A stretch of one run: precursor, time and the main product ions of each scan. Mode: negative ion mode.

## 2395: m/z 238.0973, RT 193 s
MZ        abundance
===================
88.0412   1000
90.0486   1000
130.0840  500
140.1051  500
202.1062  500

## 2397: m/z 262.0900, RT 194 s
MZ        abundance
===================
114.0346  1000
116.0527  109
144.8549  109

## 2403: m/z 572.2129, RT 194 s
MZ        abundance
===================
281.2432  1000
536.2463  1000
253.9833  750
411.9732  750
478.2890  750
271.9821  500
281.2621  500
478.2737  500
196.0398  250
197.9548  250
260.7934  250
266.7977  250
279.2297  250
297.2433  250
303.9745  250
500.2650  250

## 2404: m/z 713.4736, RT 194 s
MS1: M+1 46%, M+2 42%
MZ        abundance
===================
713.4774  1000
253.9900  93
536.2431  93
92.9274   46
94.9237   46
270.8154  46
281.2338  46
478.2921  46
500.2493  46
536.2236  46
677.5170  46

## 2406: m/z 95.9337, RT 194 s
MZ        abundance
===================
79.9586   1000

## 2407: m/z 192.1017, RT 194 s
MZ        abundance
===================
74.0231   1000
79.9535   1000
79.9586   1000

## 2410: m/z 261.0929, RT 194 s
MZ        abundance
===================
88.0399   1000
91.0541   639
113.0450  479
144.8769  479
103.0514  319
139.0543  319
144.8667  319
147.0396  319
164.0693  319
41.9998   160

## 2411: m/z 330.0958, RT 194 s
MZ        abundance
===================
294.1361  1000
94.9251   667
113.0390  667
158.0635  667
232.1327  667
257.9218  667
258.9156  667
70.9464   333
72.9415   333
83.0217   333
87.9660   333
87.9753   333
89.0209   333
89.9660   333
91.9655   333
108.9167  333
124.0309  333
142.9720  333

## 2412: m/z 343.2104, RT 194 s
MZ        abundance
===================
198.9504  1000
83.0473   500
116.9308  500
130.0808  500
229.1346  500

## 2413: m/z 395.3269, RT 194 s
MZ        abundance
===================
131.0843  1000
351.3360  1000

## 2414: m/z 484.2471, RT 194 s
MZ        abundance
===================
268.0868  1000
395.3154  1000
454.2275  1000
466.8559  1000

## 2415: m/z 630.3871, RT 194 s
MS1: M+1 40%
MZ        abundance
===================
630.3881  1000
283.2356  77
164.0675  39
181.0569  39
226.2214  39
260.7888  39
110.0266  19
127.0489  19
198.0853  19
288.7771  19
292.1273  19
320.7333  19
337.2421  19
380.6855  19
465.2906  19
465.3149  19
484.1177  19
586.3929  19

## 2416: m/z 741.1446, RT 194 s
MZ        abundance
===================
630.3916  1000
165.0192  253
741.1431  190
631.3763  127
631.4080  127
705.4942  63

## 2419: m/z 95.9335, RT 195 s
MZ        abundance
===================
79.9561   1000
79.9435   333

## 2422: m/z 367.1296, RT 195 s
MZ        abundance
===================
74.0256   1000
86.0238   1000
163.0379  1000
176.0700  1000
185.0626  1000
203.0743  1000
238.0618  1000
323.1336  1000

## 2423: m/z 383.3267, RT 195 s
MZ        abundance
===================
383.3249  1000
145.0969  307
187.1001  205
207.0058  205
123.9449  102
127.9438  102
365.0686  102

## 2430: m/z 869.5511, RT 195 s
MZ        abundance
===================
834.5194  1000
747.4840  657
835.5264  172
419.2581  144
832.5154  115
748.4832  86
832.4708  86
437.2683  58
463.2200  58
745.4838  58
748.5139  58
833.5293  58
835.5711  58
834.4423  56
152.9907  29
303.2157  29
745.4570  29
745.5107  29
809.5184  29
831.8709  29
832.4343  29
833.4603  29
833.5496  29
834.3327  29
834.4017  29
835.4492  29

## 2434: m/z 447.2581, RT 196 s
MZ        abundance
===================
447.2620  1000
299.2041  667
403.2784  667
70.9464   333
164.0658  333
177.0989  333
177.1120  333
252.9745  333
265.0518  333
281.1915  333
385.3165  333
412.0191  333

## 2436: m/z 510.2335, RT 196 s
MZ        abundance
===================
255.2322  1000
452.2654  185
196.0379  78
140.0137  52
253.2204  52
450.2625  52
256.2209  26
453.2670  26

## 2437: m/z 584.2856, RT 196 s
MZ        abundance
===================
518.2789  1000
255.2367  506
519.2934  380
253.2181  253
452.2713  253
260.7844  126
278.7534  126
402.2406  126
452.2474  126
530.2827  126
548.3107  126

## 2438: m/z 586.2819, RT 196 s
MZ        abundance
===================
518.2917  1000
260.7821  191
262.1204  191
518.3173  191
548.3074  191
550.2734  191
553.2275  191
229.0942  95
262.7760  95
320.7486  95
322.7296  95
452.2833  95

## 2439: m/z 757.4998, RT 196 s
MZ        abundance
===================
757.5057  1000
518.3044  402
417.2436  201
518.2725  201
671.4559  201

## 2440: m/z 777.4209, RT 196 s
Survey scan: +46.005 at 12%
MZ        abundance
===================
777.4319  1000
757.4902  423
757.4670  170
758.5115  170
518.2917  85
758.4767  85

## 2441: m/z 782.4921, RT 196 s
MZ        abundance
===================
782.4863  1000
695.4684  753
777.4123  602
391.2222  452
409.2486  301
255.2300  151
489.4875  151
696.4434  151
757.5057  151
777.4789  151

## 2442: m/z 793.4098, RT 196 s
MZ        abundance
===================
793.4119  1000
782.5138  333
695.4610  186
695.4388  124
402.2294  62
696.4619  62
713.3539  62
757.4825  62
777.3888  62
777.4045  62
777.4593  62
782.3998  62

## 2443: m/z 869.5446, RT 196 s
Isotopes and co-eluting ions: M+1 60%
MZ        abundance
===================
869.5446  1000
793.4277  83
793.3960  62
240.9933  21
403.2586  21
496.3226  21
695.4202  21
695.4684  21
706.4802  21
782.4902  21
783.4614  21

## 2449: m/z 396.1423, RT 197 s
MZ        abundance
===================
199.1251  1000
286.1021  1000
286.1235  1000

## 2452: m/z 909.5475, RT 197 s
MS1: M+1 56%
MZ        abundance
===================
909.5443  1000
907.5409  161
867.5284  22
906.6606  11
906.7072  9
283.2690  6
581.3041  6
795.4083  6

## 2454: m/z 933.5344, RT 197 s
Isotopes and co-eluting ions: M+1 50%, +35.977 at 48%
MZ        abundance
===================
911.5625  1000
909.5527  312
912.5682  288
833.4283  54
708.3829  41
737.3768  41
753.3853  41
793.4163  41
817.4540  41
833.4608  41
910.5361  41
933.5331  41
713.3393  27
737.4188  27
777.4010  27
777.4401  27
819.4238  27
875.5718  27
907.4986  27
907.5240  27
910.5785  27
152.9873  14
283.2619  14
545.5244  14
627.2739  14
713.3693  14
737.3959  14
738.3539  14

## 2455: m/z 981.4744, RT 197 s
MZ        abundance
===================
911.5795  1000
945.4935  639
943.4898  462
909.5358  179
912.5427  134
933.4988  134
933.5375  134
641.2233  89
777.4284  89
833.4446  89
833.4648  89
909.5103  89
921.4911  89
933.4816  89
944.4655  89
946.4832  89
507.3049  45
657.2412  45
657.2845  45
659.2384  45
679.2268  45
695.2910  45
695.3613  45
697.3488  45
708.3716  45
713.3356  45
737.3654  45
737.3921  45

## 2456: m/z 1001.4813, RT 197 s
MZ        abundance
===================
941.4666  1000
911.5625  803
945.5107  364
885.5372  274
943.5157  274
965.5121  274
909.5231  182
911.6006  182
933.5031  182
943.4466  182
945.5281  182
946.4962  182
965.4510  182
981.4747  182
981.5143  182
1001.4818 182
655.2543  91
677.2288  91
713.3356  91
737.3730  91
885.5832  91
907.5113  91
909.5485  91
912.5300  91
941.4062  91
942.4801  91
942.5103  91
965.4903  91

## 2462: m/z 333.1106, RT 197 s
MZ        abundance
===================
128.0377  1000
241.0654  298
46.9975   179
58.0260   119
59.0117   119
97.0424   119
111.0594  119
116.0498  119
123.0580  119
149.0760  119
150.0521  119
164.0605  119
165.0609  119
183.0877  119
183.1048  119
198.0598  119
258.9136  119
284.1068  119
297.1056  119
46.9918   60
71.0140   60
74.0196   60
82.0274   60
99.0068   60
100.0399  60
110.0238  60
111.0505  60
137.0699  60

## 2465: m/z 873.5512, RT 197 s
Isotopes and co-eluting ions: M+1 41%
MZ        abundance
===================
873.5399  1000
871.5186  344
241.0021  9
419.2611  9
870.7803  9
870.8135  9
297.0378  6

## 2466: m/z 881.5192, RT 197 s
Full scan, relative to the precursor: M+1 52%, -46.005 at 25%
MZ        abundance
===================
881.5151  1000
873.5482  195
871.5227  47
874.5659  30
874.5410  23
872.5185  9
878.7346  9
391.2335  6

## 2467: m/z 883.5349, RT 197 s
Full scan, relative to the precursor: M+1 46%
MZ        abundance
===================
883.5312  1000
881.5151  21

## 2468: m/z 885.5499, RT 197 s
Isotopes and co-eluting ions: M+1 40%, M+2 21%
MZ        abundance
===================
885.5497  1000
883.5354  69

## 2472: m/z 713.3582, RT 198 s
MZ        abundance
===================
713.3576  1000
126.0042  310
83.9886   103
131.0264  103
241.0041  103
677.4880  103

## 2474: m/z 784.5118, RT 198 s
MZ        abundance
===================
784.5038  1000
697.4782  520
758.4766  440
671.4522  354
713.4551  354
281.2504  177
672.4612  177
698.4805  177
759.4985  177
152.9889  88
268.7914  88
389.2014  88
391.2249  88
415.2196  88
417.2148  88
417.2321  88
419.2551  88
592.5475  88
672.4357  88
713.3351  88
713.4890  88
714.4764  88
758.4379  88

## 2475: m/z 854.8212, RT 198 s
MZ        abundance
===================
784.5196  1000
784.4881  853
697.4633  686
758.4766  514
671.4741  343
758.4534  343
784.4645  343
785.5078  343
259.0197  171
301.2151  171
391.2304  171
551.2560  171
553.2836  171
571.2753  171
695.4720  171
713.4664  171
713.4890  171
758.5308  171
852.7993  171

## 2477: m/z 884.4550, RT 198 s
MZ        abundance
===================
855.5015  1000

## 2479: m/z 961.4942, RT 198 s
MZ        abundance
===================
884.5458  1000
885.5449  565
961.4814  535
919.4954  121
919.5677  96
901.5309  77
883.5306  58
859.5256  38
861.5495  38
885.4655  38
919.4399  38
920.4841  38
920.5097  38
943.5107  38
628.5903  19
655.2286  19
725.3646  19
855.4809  19
861.5000  19
884.4288  19
885.0014  19
918.4049  19
919.4144  19
920.5353  19
925.4659  19
943.4417  19

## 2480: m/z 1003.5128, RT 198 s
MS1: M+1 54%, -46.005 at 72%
MZ        abundance
===================
943.4805  1000
961.4727  501
885.5449  235
944.5037  235
1003.5142 235
884.5166  177
944.4648  177
962.5099  177
885.5825  118
887.5490  118
944.4302  118
961.4247  118
961.5467  118
967.4553  118
967.4947  118
967.5121  118
92.9301   59
639.2283  59
657.2372  59
657.2588  59
677.2430  59
883.5098  59
884.5583  59
885.4864  59
886.5488  59
919.4655  59
942.4319  59
942.5226  59

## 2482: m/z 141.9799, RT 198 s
MZ        abundance
===================
97.9358   1000
76.0215   116

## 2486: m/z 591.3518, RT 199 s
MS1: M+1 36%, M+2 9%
MZ        abundance
===================
591.3441  1000
412.2871  69
266.2083  46
368.3082  46
127.0537  23
142.9721  23
158.0900  23
350.2676  23

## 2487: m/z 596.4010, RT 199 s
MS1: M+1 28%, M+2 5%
MZ        abundance
===================
596.3948  1000
591.3509  171
283.2357  54
591.3202  53
126.0184  36
130.0872  36
181.0531  36
198.0932  36
270.7947  36
437.2594  36
465.3181  36
110.0193  18
127.0521  18
152.9906  18
193.9737  18
195.9749  18
284.2132  18
293.2549  18
301.9862  18
303.9722  18
337.2422  18
356.9764  18
419.2436  18
465.2938  18
552.3981  18
552.4114  18
555.2320  18
592.3183  18

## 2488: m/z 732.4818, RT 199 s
MZ        abundance
===================
645.4569  1000
732.4738  748
596.3845  541
391.2277  222
152.9941  125
253.2091  83
283.2357  83
591.3339  83
591.3577  83
597.4247  83
646.4247  83
255.2232  42
337.2344  42
389.1903  42
409.2173  42
465.2696  42
465.3120  42
584.5096  42
592.3423  42
597.3663  42
646.4461  42
674.4813  42
696.3357  42

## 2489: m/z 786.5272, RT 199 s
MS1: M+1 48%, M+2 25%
MZ        abundance
===================
786.5202  1000
699.4872  653
417.2407  221
732.4700  213
700.4910  144
645.4498  135
391.2304  71
596.4017  71
281.2504  53
389.1986  35
419.2522  35
733.4857  35
699.4390  35
78.9578   18
92.9274   18
152.9906  18
281.2339  18
409.2201  18
415.2196  18
417.2608  18
435.2432  18
645.3998  18
700.4464  18
732.5385  18

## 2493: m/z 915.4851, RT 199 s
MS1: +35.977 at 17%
MZ        abundance
===================
859.5215  1000
860.5393  94
857.5165  74
858.5372  16
391.2193  12

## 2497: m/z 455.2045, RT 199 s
MZ        abundance
===================
56.9786   1000
126.0011  1000
83.9886   500
113.9942  500
314.1494  500
395.2905  500

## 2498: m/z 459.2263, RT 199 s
MZ        abundance
===================
193.9718  1000
142.9721  500
189.0677  500
195.9750  500
455.3156  500

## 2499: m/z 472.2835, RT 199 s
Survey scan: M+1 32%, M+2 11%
MZ        abundance
===================
177.0372  1000
143.0427  541
92.9234   180
99.0529   180
144.8651  180
150.8863  180
208.8415  180
258.9226  180
312.9600  180

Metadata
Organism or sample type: Homo sapiens
MS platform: ABI Sciex 6600 TripleTOF
Strain: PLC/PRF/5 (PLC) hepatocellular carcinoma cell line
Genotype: circLARP2 knockout
Material: Cultured cells
This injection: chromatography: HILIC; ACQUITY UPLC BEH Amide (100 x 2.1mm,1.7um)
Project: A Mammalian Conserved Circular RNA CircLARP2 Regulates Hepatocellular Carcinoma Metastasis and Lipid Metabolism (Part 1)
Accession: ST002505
